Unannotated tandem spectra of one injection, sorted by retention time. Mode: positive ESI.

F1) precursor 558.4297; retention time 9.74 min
168.002 30; 181.099 68; 183.116 70; 187.151 44; 199.153 40; 207.114 45; 215.139 33; 233.136 49; 241.193 46; 257.189 100; 258.198 49; 267.204 31; 272.168 46; 366.381 35; 430.164 30; 488.385 63; 515.405 40; 544.400 30; 555.417 80; 555.492 38; 556.434 54; 556.493 57

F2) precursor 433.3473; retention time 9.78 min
167.993 3; 175.055 4; 191.183 4; 195.117 3; 199.148 9; 209.132 4; 229.193 4; 231.119 3; 231.213 2; 259.241 4; 263.177 3; 265.194 10; 266.205 11; 267.090 3; 283.237 3; 285.259 3; 381.350 5; 383.363 6; 430.309 3; 430.405 3; 431.335 46; 433.348 100

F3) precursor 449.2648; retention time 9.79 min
167.995 15; 219.210 4; 229.167 3; 241.197 3; 242.192 5; 242.245 7; 243.250 3; 282.221 2; 282.278 6; 285.251 3; 286.198 3; 324.329 4; 341.316 3; 376.212 100; 377.215 26; 378.208 8; 404.208 54; 405.208 8; 406.202 6; 446.340 6; 446.467 4; 447.366 30

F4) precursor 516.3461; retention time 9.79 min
175.014 3; 176.027 2; 216.139 100; 217.142 22; 218.143 3; 251.048 3; 251.181 3; 347.272 3; 348.268 4; 350.284 22; 351.290 8; 404.118 2; 500.240 2; 514.438 8

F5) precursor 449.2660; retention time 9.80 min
167.993 10; 168.997 11; 177.164 8; 216.147 7; 223.151 11; 242.245 21; 261.262 7; 279.211 8; 280.214 8; 325.334 13; 376.212 100; 377.211 30; 378.213 15; 392.395 9; 396.366 7; 404.209 52; 405.212 17; 429.346 7; 446.354 48; 446.473 12; 447.362 92; 447.464 11

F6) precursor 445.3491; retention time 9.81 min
167.993 6; 175.064 3; 189.073 4; 205.193 3; 209.132 4; 213.168 5; 221.129 6; 235.145 5; 244.167 3; 276.190 6; 277.192 17; 278.204 28; 279.207 10; 280.213 3; 285.261 4; 361.228 25; 362.236 6; 395.363 8; 442.435 8; 443.336 53; 443.454 4; 445.350 100

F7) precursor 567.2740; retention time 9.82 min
173.131 5; 179.138 3; 218.101 4; 245.225 15; 251.047 4; 263.234 8; 264.239 4; 281.295 9; 282.279 100; 283.283 15; 286.217 6; 299.306 14; 308.293 10; 309.326 17; 310.312 68; 311.313 16; 327.331 14; 362.347 7; 400.288 15; 552.275 3; 564.366 3; 565.545 4

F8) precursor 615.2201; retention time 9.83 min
167.996 15; 169.987 4; 189.161 3; 223.060 4; 255.207 3; 263.239 3; 280.262 17; 281.266 3; 299.058 5; 313.222 3; 332.250 4; 332.961 3; 412.256 3; 447.245 7; 448.233 100; 449.240 26; 450.231 11; 612.350 5; 612.434 4; 612.476 3; 613.366 3; 613.452 4

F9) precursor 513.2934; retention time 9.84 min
216.141 2; 233.110 100; 234.113 13; 235.108 3; 260.107 3; 265.156 2; 281.191 71; 282.191 14; 283.197 3; 307.110 5; 344.249 2; 345.244 8; 346.254 5; 347.258 5; 348.261 4; 349.263 3; 363.176 3; 444.417 3; 446.426 2; 511.270 3; 511.414 3; 513.299 4

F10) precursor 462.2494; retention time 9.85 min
167.993 100; 168.994 12; 169.986 5; 179.179 5; 190.168 5; 199.171 5; 213.167 5; 225.041 8; 226.166 5; 237.164 8; 245.227 24; 250.173 5; 263.236 9; 292.209 5; 296.211 6; 297.236 7; 311.295 10; 430.221 6; 459.364 36; 460.312 6; 460.365 31; 460.487 7

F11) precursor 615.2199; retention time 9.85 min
167.995 17; 168.997 3; 169.988 8; 191.155 2; 203.179 3; 280.265 27; 281.267 6; 282.191 2; 285.012 2; 332.966 7; 355.072 2; 392.379 3; 447.249 6; 448.232 100; 449.239 24; 450.231 8; 451.234 4; 496.271 2; 612.367 6; 612.435 3; 612.479 2; 613.394 5

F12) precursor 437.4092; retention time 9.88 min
180.175 11; 182.196 4; 194.190 8; 196.205 12; 210.219 9; 214.155 5; 219.214 6; 259.237 5; 266.284 92; 267.286 19; 268.290 7; 284.293 17; 312.326 79; 313.326 8; 315.306 5; 341.271 5; 355.333 9; 380.386 4; 385.381 14; 422.435 9; 434.363 9; 435.366 100

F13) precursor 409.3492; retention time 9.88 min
191.180 11; 199.143 5; 205.194 7; 207.208 7; 217.156 4; 222.231 5; 233.223 12; 246.242 4; 247.236 5; 263.272 5; 273.237 4; 275.271 8; 277.284 7; 326.343 6; 329.268 5; 337.346 20; 357.358 8; 358.355 8; 359.367 30; 360.367 4; 407.333 37; 409.349 100

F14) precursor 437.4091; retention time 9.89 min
180.174 12; 183.188 5; 189.124 5; 194.189 7; 195.194 6; 196.206 14; 213.166 5; 233.226 6; 247.240 5; 266.283 100; 267.207 6; 267.286 18; 284.300 9; 285.299 6; 298.313 6; 312.327 66; 313.331 10; 355.334 6; 386.383 7; 387.392 5; 434.351 11; 435.363 90

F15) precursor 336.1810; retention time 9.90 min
167.994 100; 168.031 5; 168.996 26; 169.990 9; 256.263 89; 257.265 3; 334.256 2; 334.311 5; 336.180 27

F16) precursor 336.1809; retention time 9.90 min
167.993 100; 168.997 15; 169.989 13; 256.263 39; 257.266 2; 336.182 26

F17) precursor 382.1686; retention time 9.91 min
165.981 3; 166.986 6; 199.966 100; 200.967 10; 201.961 8; 213.979 2; 284.295 5; 298.310 49; 299.313 13; 300.317 3; 380.386 6

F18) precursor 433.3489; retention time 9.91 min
177.077 3; 189.162 4; 197.131 3; 201.161 5; 215.179 3; 231.124 3; 231.209 5; 259.238 4; 273.260 3; 287.274 6; 299.272 3; 301.288 5; 312.275 3; 381.351 5; 383.368 6; 384.369 4; 385.380 3; 414.325 3; 430.396 4; 431.335 24; 431.404 3; 433.348 100

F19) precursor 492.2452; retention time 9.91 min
182.158 7; 190.168 8; 194.152 7; 208.174 10; 210.190 9; 236.198 10; 245.223 10; 278.249 9; 280.265 7; 282.288 7; 297.228 8; 320.291 12; 323.250 6; 332.143 7; 353.264 6; 362.342 100; 363.347 40; 364.355 46; 365.358 6; 489.430 9; 490.386 8; 490.439 34

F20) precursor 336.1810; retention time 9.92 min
167.993 100; 168.995 15; 169.990 14; 256.264 50; 257.268 2; 334.249 5; 336.181 23

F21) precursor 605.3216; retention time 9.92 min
170.971 71; 172.965 22; 177.092 18; 181.047 100; 183.043 23; 194.929 21; 209.134 27; 213.019 47; 256.215 21; 257.223 25; 258.129 23; 303.233 35; 308.289 18; 334.361 17; 358.187 18; 396.147 40; 397.149 24; 422.344 22; 541.445 32; 584.411 17; 603.433 33; 603.472 33

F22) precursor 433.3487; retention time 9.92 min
167.994 6; 177.071 4; 191.181 3; 205.192 4; 215.178 3; 217.197 4; 233.226 4; 245.227 4; 265.194 4; 266.196 3; 273.253 5; 274.213 4; 275.275 3; 327.307 3; 352.265 4; 359.273 3; 381.349 5; 383.365 6; 384.378 5; 385.387 3; 431.336 21; 433.349 100

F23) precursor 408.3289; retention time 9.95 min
192.184 19; 193.208 19; 209.140 19; 214.164 20; 217.194 37; 219.207 20; 224.204 23; 227.143 23; 243.172 19; 261.252 26; 289.285 43; 294.274 20; 297.236 21; 299.229 20; 326.259 25; 332.335 30; 351.346 31; 357.350 37; 359.362 44; 360.378 22; 406.350 80; 406.404 100

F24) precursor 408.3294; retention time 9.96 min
179.179 21; 193.197 20; 219.209 34; 224.202 30; 247.241 18; 253.193 19; 261.252 18; 273.222 18; 275.273 46; 285.214 19; 324.331 34; 326.347 24; 350.343 38; 355.330 19; 357.353 45; 358.354 21; 359.368 100; 405.333 34; 406.267 18; 406.342 73; 406.409 99; 408.327 49

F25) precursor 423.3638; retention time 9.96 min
189.164 5; 191.178 8; 233.222 5; 247.243 5; 255.209 9; 256.214 10; 260.242 8; 275.274 7; 298.311 22; 299.314 7; 313.251 5; 369.348 7; 371.369 12; 372.368 8; 373.380 11; 374.384 4; 380.387 14; 381.393 5; 404.333 4; 421.240 5; 421.350 86; 423.365 100

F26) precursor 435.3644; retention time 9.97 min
167.995 3; 191.176 3; 197.132 2; 201.163 3; 203.142 3; 215.177 3; 219.120 4; 219.208 3; 221.224 3; 227.140 3; 245.225 4; 247.245 5; 267.209 5; 314.248 3; 352.258 3; 356.300 3; 383.369 9; 384.367 4; 385.378 5; 432.329 3; 433.348 68; 435.364 100

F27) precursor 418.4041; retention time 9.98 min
167.992 36; 175.143 13; 196.169 16; 203.176 14; 224.204 20; 249.132 13; 253.195 18; 280.258 19; 284.298 34; 298.310 12; 306.279 12; 315.303 12; 319.255 14; 319.301 12; 336.325 13; 369.351 21; 371.366 41; 399.311 12; 416.280 19; 416.329 26; 416.389 100; 418.401 90

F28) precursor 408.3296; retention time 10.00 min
197.174 13; 199.962 21; 219.210 22; 247.245 21; 259.240 17; 266.243 14; 275.269 13; 276.285 14; 280.261 21; 289.292 25; 308.292 17; 309.227 14; 317.320 12; 324.323 48; 325.332 13; 350.335 23; 357.350 17; 359.372 39; 360.376 22; 391.332 22; 406.349 23; 406.403 100

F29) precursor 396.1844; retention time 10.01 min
165.980 4; 166.986 4; 199.965 100; 200.968 8; 201.963 12; 316.261 3; 394.345 30

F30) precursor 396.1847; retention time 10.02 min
165.978 3; 166.985 7; 199.965 100; 200.968 11; 201.961 16; 312.325 8; 394.348 19

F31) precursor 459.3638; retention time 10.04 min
194.112 4; 216.090 3; 220.111 100; 221.114 35; 224.158 4; 229.193 3; 231.207 3; 239.175 4; 275.178 4; 277.195 4; 291.212 7; 293.221 4; 294.233 5; 372.284 4; 375.244 42; 376.248 20; 409.380 3; 456.324 3; 456.466 5; 457.350 54; 457.452 5; 459.364 85

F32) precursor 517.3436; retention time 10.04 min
167.996 11; 208.125 12; 216.138 88; 217.144 11; 251.050 19; 265.060 100; 265.192 11; 268.203 12; 293.222 10; 348.266 33; 349.282 31; 350.281 46; 351.284 23; 352.310 13; 353.303 10; 377.193 10; 380.252 12; 391.202 55; 467.378 12; 514.435 14; 515.335 14; 517.338 23

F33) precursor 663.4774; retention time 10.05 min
189.161 8; 193.121 24; 201.165 16; 207.138 18; 213.160 7; 219.140 9; 227.104 21; 247.164 11; 251.107 10; 257.226 92; 258.229 14; 269.222 7; 303.232 100; 304.236 21; 319.164 7; 390.375 15; 552.349 23; 553.362 8; 660.495 8; 660.526 7; 661.360 8; 661.497 15

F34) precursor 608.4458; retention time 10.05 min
177.177 15; 194.007 17; 197.140 15; 201.156 22; 205.191 16; 210.068 16; 239.179 17; 257.160 18; 257.226 32; 263.141 21; 268.275 17; 280.264 17; 310.307 16; 341.262 15; 359.211 17; 376.165 15; 396.383 34; 459.221 18; 494.351 17; 543.443 15; 605.391 46; 606.398 100

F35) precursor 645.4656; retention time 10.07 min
173.132 26; 175.143 24; 187.074 69; 189.164 27; 201.029 26; 211.072 54; 225.093 82; 227.106 83; 228.202 24; 251.110 48; 255.214 29; 259.241 37; 301.217 25; 308.168 27; 308.295 27; 317.191 27; 319.171 72; 321.183 36; 364.350 42; 541.432 35; 643.511 57; 645.458 100

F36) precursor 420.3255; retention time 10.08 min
175.146 1; 185.099 1; 199.157 1; 205.189 1; 213.162 1; 219.215 1; 251.170 1; 255.209 1; 275.278 1; 289.287 1; 303.298 1; 315.298 1; 369.348 1; 371.366 3; 373.389 2; 402.383 1; 404.286 1; 405.316 1; 406.311 2; 418.341 3; 418.406 3; 420.326 100

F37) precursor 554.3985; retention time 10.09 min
173.133 2; 191.142 48; 192.145 11; 242.201 2; 273.120 2; 282.282 2; 285.240 2; 296.289 2; 299.256 9; 300.303 2; 310.309 3; 313.277 8; 390.370 5; 398.269 2; 471.201 2; 472.320 7; 473.320 3; 537.485 3; 552.314 2; 552.384 2; 552.476 2; 554.398 100

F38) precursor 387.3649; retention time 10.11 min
201.160 7; 204.034 10; 215.974 20; 217.154 6; 219.179 33; 220.223 9; 221.172 8; 223.060 6; 223.150 7; 229.168 8; 247.238 12; 254.202 7; 272.113 8; 300.244 7; 304.263 15; 306.277 11; 315.194 8; 384.326 7; 385.241 7; 385.283 18; 385.346 25; 387.362 100

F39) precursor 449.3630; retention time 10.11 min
177.166 6; 183.117 4; 191.089 7; 196.112 6; 203.176 5; 211.151 4; 217.191 6; 224.146 9; 233.227 5; 238.163 7; 239.180 4; 283.218 5; 289.291 4; 303.300 4; 337.240 4; 346.310 6; 387.358 5; 397.392 5; 398.384 6; 399.396 5; 446.350 7; 447.367 100

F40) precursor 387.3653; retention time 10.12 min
179.147 16; 199.145 10; 217.957 12; 219.174 53; 220.185 21; 222.125 10; 235.210 11; 237.234 16; 240.030 12; 245.192 9; 249.227 9; 261.123 11; 265.158 10; 304.093 11; 306.275 24; 308.292 14; 343.297 14; 347.201 10; 348.138 11; 371.219 11; 385.348 57; 387.360 100

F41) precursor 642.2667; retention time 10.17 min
177.086 4; 285.222 3; 306.280 2; 308.295 100; 309.297 20; 310.301 5; 319.225 2; 332.968 3; 475.282 27; 476.284 8

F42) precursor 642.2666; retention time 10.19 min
182.156 3; 201.029 3; 226.217 2; 308.295 100; 309.300 28; 325.209 2; 332.964 5; 359.193 2; 475.281 37; 476.286 13; 477.287 4

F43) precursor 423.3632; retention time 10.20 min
177.165 15; 187.144 8; 191.181 20; 193.193 8; 201.163 7; 202.167 8; 207.205 9; 213.159 7; 217.163 6; 221.224 6; 233.228 8; 257.227 10; 289.286 8; 311.151 7; 317.319 9; 371.361 9; 372.373 9; 373.382 9; 375.399 9; 421.355 33; 421.431 8; 423.366 100

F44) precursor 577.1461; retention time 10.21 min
187.112 34; 188.115 4; 201.165 2; 215.179 8; 229.160 3; 243.174 25; 244.177 6; 261.131 8; 354.097 18; 355.103 4; 356.096 3; 382.167 7; 383.164 2; 410.160 100; 411.164 27; 412.160 6; 413.165 2; 577.149 6

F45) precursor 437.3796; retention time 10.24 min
177.162 9; 193.190 6; 205.199 8; 207.218 7; 219.209 7; 231.179 7; 245.233 8; 262.266 6; 263.275 7; 271.241 6; 273.259 12; 275.271 6; 291.305 7; 303.305 7; 312.322 9; 317.324 6; 385.390 20; 387.399 22; 434.343 6; 434.372 10; 435.364 91; 437.381 100

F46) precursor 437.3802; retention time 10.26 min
203.147 6; 233.219 4; 234.226 4; 247.238 6; 259.241 3; 261.250 4; 273.220 4; 275.279 3; 312.322 4; 319.326 5; 329.319 5; 331.333 4; 358.219 4; 383.374 4; 385.384 12; 386.381 6; 387.400 13; 388.419 3; 394.406 4; 434.362 7; 435.365 48; 437.378 100

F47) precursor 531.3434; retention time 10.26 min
198.132 7; 213.105 6; 221.235 8; 227.196 6; 231.180 6; 251.047 6; 283.263 12; 284.293 79; 285.299 10; 309.257 6; 310.310 20; 321.244 5; 363.288 7; 364.289 9; 364.356 100; 365.359 25; 366.146 5; 367.327 5; 400.279 6; 411.382 6; 528.458 6; 529.448 6

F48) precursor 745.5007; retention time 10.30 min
173.133 2; 230.028 1; 255.226 2; 269.123 2; 308.292 4; 327.224 2; 328.238 2; 329.237 2; 335.295 1; 346.253 5; 390.367 2; 394.406 1; 397.417 2; 435.366 2; 437.377 2; 445.337 2; 604.562 1; 632.404 2; 742.590 2; 743.546 4; 743.582 4; 745.502 100

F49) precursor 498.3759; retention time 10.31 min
207.117 100; 207.160 4; 208.119 47; 209.134 4; 214.163 7; 223.109 6; 228.095 4; 239.091 9; 241.104 25; 261.162 4; 310.301 5; 331.271 4; 389.235 4; 390.372 7; 437.392 4; 443.408 4; 447.382 6; 465.419 4; 495.362 9; 495.470 10; 496.363 28; 496.485 7

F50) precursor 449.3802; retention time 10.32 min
179.177 6; 189.133 4; 189.163 4; 191.178 10; 205.195 5; 216.136 6; 231.208 5; 254.117 4; 289.285 5; 301.290 4; 303.312 4; 310.176 5; 343.330 4; 366.246 8; 397.386 8; 398.382 7; 399.395 10; 401.405 3; 446.446 5; 447.365 51; 447.468 8; 449.379 100

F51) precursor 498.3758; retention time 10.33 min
179.087 3; 189.163 4; 193.101 3; 195.121 3; 203.087 3; 207.117 100; 208.121 10; 223.109 2; 241.108 7; 244.184 2; 276.096 2; 332.252 3; 336.250 3; 349.274 2; 355.297 2; 390.369 2; 415.299 2; 495.364 3; 495.485 3; 496.365 8; 496.488 6; 498.381 4

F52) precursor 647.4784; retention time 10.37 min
203.178 19; 211.071 13; 213.075 100; 214.080 18; 225.095 15; 227.109 29; 231.118 14; 239.181 12; 265.126 14; 308.291 47; 309.291 17; 319.168 19; 325.292 12; 391.286 12; 475.280 18; 477.288 17; 477.319 22; 478.297 13; 535.335 27; 537.338 14; 589.450 55; 645.468 19

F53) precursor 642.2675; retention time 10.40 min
211.061 4; 245.230 2; 308.294 100; 309.298 20; 475.281 19; 476.283 5; 477.277 2

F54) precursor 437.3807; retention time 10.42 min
169.989 7; 177.164 12; 185.135 6; 199.154 6; 217.165 5; 231.207 7; 233.225 12; 235.243 9; 245.189 9; 247.254 6; 269.226 11; 275.275 6; 291.320 5; 325.256 5; 331.340 6; 364.364 6; 385.382 7; 386.381 8; 388.398 8; 434.337 6; 435.366 56; 437.380 100

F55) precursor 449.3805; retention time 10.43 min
177.161 4; 189.160 4; 205.189 3; 217.195 5; 219.211 5; 227.177 3; 245.196 3; 245.231 4; 247.240 4; 249.255 4; 275.273 5; 277.282 3; 289.289 3; 397.377 3; 398.384 5; 399.397 12; 400.402 3; 401.411 3; 447.292 4; 447.366 38; 447.469 9; 449.380 100

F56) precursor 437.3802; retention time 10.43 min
179.179 7; 213.164 4; 217.197 5; 235.242 5; 244.034 4; 247.253 6; 251.186 5; 280.170 6; 290.296 5; 303.301 9; 328.172 4; 331.337 4; 358.213 6; 359.362 5; 385.382 12; 386.390 4; 387.396 12; 388.402 5; 434.371 4; 435.285 4; 435.362 42; 437.381 100

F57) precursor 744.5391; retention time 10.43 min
173.131 4; 251.091 42; 253.120 3; 262.148 5; 269.101 3; 275.099 3; 305.164 3; 308.145 8; 309.153 5; 329.247 3; 334.233 3; 366.311 3; 381.226 3; 591.532 3; 603.539 5; 632.416 4; 684.516 17; 685.515 9; 741.498 5; 741.540 5; 742.513 17; 744.537 100

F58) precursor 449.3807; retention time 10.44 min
191.181 3; 203.151 4; 203.178 7; 205.195 3; 231.206 3; 247.248 3; 255.174 2; 259.207 3; 259.239 4; 315.309 4; 317.394 2; 373.378 2; 397.380 3; 399.397 14; 400.397 4; 401.430 5; 429.359 5; 446.375 6; 446.438 7; 447.360 22; 447.476 6; 449.379 100

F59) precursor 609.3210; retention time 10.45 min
179.142 16; 207.217 11; 231.176 12; 245.224 26; 263.236 27; 269.235 11; 295.276 10; 297.207 11; 304.271 11; 306.279 24; 308.300 34; 311.220 12; 311.328 10; 442.134 100; 442.327 42; 443.148 16; 443.329 20; 444.122 16; 445.128 12; 512.382 12; 545.376 14; 561.472 15

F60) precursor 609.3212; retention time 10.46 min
175.152 9; 181.155 14; 216.201 9; 243.102 8; 245.188 10; 245.225 16; 246.225 12; 259.151 9; 308.292 45; 310.308 11; 336.344 7; 360.337 8; 386.065 8; 400.317 7; 442.133 100; 442.336 32; 443.138 32; 443.334 8; 444.134 17; 515.470 8; 547.864 8; 607.419 17

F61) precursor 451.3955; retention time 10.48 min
184.078 4; 189.163 6; 193.198 5; 206.193 5; 217.195 9; 221.228 5; 231.210 6; 235.246 4; 259.216 7; 261.263 5; 286.263 5; 289.288 8; 303.296 5; 305.325 5; 317.326 8; 398.375 5; 399.406 19; 400.399 9; 401.412 14; 448.471 5; 449.381 100; 451.396 100

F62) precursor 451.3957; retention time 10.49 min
203.177 4; 207.214 4; 217.159 4; 220.213 5; 227.144 4; 229.193 4; 233.228 5; 246.235 3; 259.211 8; 285.321 3; 289.285 7; 303.303 5; 313.284 4; 317.314 7; 329.316 4; 399.398 15; 401.410 10; 431.371 5; 448.369 7; 449.380 55; 449.481 4; 451.393 100

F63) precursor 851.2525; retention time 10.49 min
217.101 5; 223.061 6; 266.999 5; 285.011 2; 299.062 5; 300.063 2; 355.070 26; 356.072 8; 359.026 9; 360.032 3; 371.100 3; 372.105 3; 415.029 2; 429.088 5; 430.085 5; 445.117 2; 675.982 3; 808.000 100; 808.996 16; 809.999 2; 849.568 3

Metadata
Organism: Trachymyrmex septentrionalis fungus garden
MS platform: maXis
Run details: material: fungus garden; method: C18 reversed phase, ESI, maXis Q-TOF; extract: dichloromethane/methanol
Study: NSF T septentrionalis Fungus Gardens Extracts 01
